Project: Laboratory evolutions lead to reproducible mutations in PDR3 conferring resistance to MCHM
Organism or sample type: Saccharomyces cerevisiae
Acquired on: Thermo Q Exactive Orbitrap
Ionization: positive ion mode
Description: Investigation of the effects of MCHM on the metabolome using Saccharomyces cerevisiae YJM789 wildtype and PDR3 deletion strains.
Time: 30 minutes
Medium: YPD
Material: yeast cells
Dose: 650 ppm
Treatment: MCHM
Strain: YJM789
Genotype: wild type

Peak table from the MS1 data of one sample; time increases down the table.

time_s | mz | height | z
4 | 64.018 | 8.7e4 | -
4 | 275.110 | 7.3e4 | -
6 | 231.252 | 5.2e4 | -
7 | 262.135 | 6.6e4 | -
10 | 708.512 | 7.4e5 | 1
10 | 680.481 | 4.4e5 | 1
10 | 663.454 | 2.8e5 | -
11 | 210.170 | 1.0e6 | -
11 | 296.243 | 9.5e5 | -
11 | 398.242 | 5.9e5 | -
11 | 338.342 | 5.0e5 | -
11 | 473.345 | 2.8e5 | -
11 | 540.447 | 2.6e5 | -
12 | 415.212 | 1.8e6 | 1
12 | 437.194 | 1.1e6 | -
12 | 542.354 | 9.9e5 | -
12 | 498.328 | 9.3e5 | -
12 | 586.380 | 9.0e5 | -
12 | 137.108 | 6.7e5 | -
12 | 453.167 | 5.3e5 | -
12 | 454.301 | 4.0e5 | -
12 | 410.275 | 3.7e5 | -
12 | 310.223 | 3.2e5 | -
12 | 556.442 | 2.6e5 | -
12 | 132.034 | 1.9e5 | -
13 | 123.092 | 2.1e6 | -
13 | 166.087 | 1.2e6 | -
13 | 514.323 | 9.3e5 | -
13 | 270.191 | 8.7e5 | -
13 | 240.144 | 8.3e5 | -
13 | 212.149 | 5.1e5 | -
13 | 282.191 | 4.8e5 | -
13 | 426.270 | 3.7e5 | -
13 | 298.186 | 2.3e5 | -
13 | 387.199 | 2.2e5 | -
13 | 89.060 | 2.1e5 | -
13 | 130.065 | 2.0e5 | -
13 | 132.102 | 2.0e6 | -
13 | 169.097 | 2.0e6 | -
13 | 239.149 | 2.0e6 | 1
13 | 432.281 | 1.9e6 | 1
13 | 305.157 | 1.8e6 | 1
13 | 256.176 | 1.7e6 | 1
13 | 132.066 | 1.6e6 | -
13 | 112.018 | 1.4e6 | -
13 | 349.184 | 1.3e6 | 1
13 | 277.119 | 1.2e6 | 1
13 | 110.021 | 9.9e5 | -
13 | 132.532 | 9.8e5 | -
13 | 328.233 | 9.0e5 | -
13 | 125.071 | 8.1e5 | -
13 | 283.175 | 7.6e5 | -
13 | 393.210 | 7.4e5 | 1
13 | 190.108 | 6.6e5 | -
13 | 146.081 | 5.7e5 | -
13 | 218.103 | 5.4e5 | -
13 | 161.092 | 5.1e5 | -
13 | 205.098 | 5.0e5 | -
13 | 197.092 | 4.1e5 | -
13 | 217.065 | 3.8e5 | -
13 | 129.103 | 3.7e5 | -
13 | 90.056 | 3.3e5 | -
13 | 261.145 | 2.9e5 | -
13 | 428.249 | 2.7e5 | -
13 | 409.184 | 2.7e5 | -
13 | 114.055 | 2.7e5 | -
13 | 91.006 | 2.6e5 | -
13 | 327.202 | 2.5e5 | -
13 | 174.055 | 2.4e5 | -
13 | 112.021 | 2.2e5 | -
13 | 472.276 | 2.0e5 | -
13 | 275.110 | 2.0e5 | -
13 | 113.017 | 1.9e5 | -
13 | 234.134 | 1.8e5 | -
13 | 225.087 | 1.8e5 | -
13 | 516.302 | 1.4e5 | -
13 | 456.281 | 1.4e5 | -
14 | 365.158 | 3.1e5 | -
14 | 321.131 | 2.0e5 | -
15 | 448.291 | 1.4e5 | -
15 | 462.306 | 1.1e5 | -
15 | 332.207 | 9.7e4 | -
15 | 191.978 | 9.4e4 | -
16 | 165.066 | 2.5e5 | -
16 | 157.097 | 2.5e5 | -
16 | 453.210 | 2.0e5 | -
16 | 453.398 | 9.7e4 | -
16 | 438.343 | 9.5e4 | -
17 | 199.108 | 1.2e6 | -
17 | 433.205 | 3.1e5 | -
17 | 389.179 | 3.1e5 | -
17 | 162.066 | 2.3e5 | -
17 | 125.037 | 1.5e5 | -
17 | 368.228 | 9.5e4 | -
17 | 249.158 | 9.4e4 | -
17 | 196.108 | 1.2e6 | -
17 | 143.082 | 3.7e5 | -
17 | 188.074 | 3.1e5 | -
17 | 137.071 | 2.9e5 | -
17 | 345.152 | 2.9e5 | -
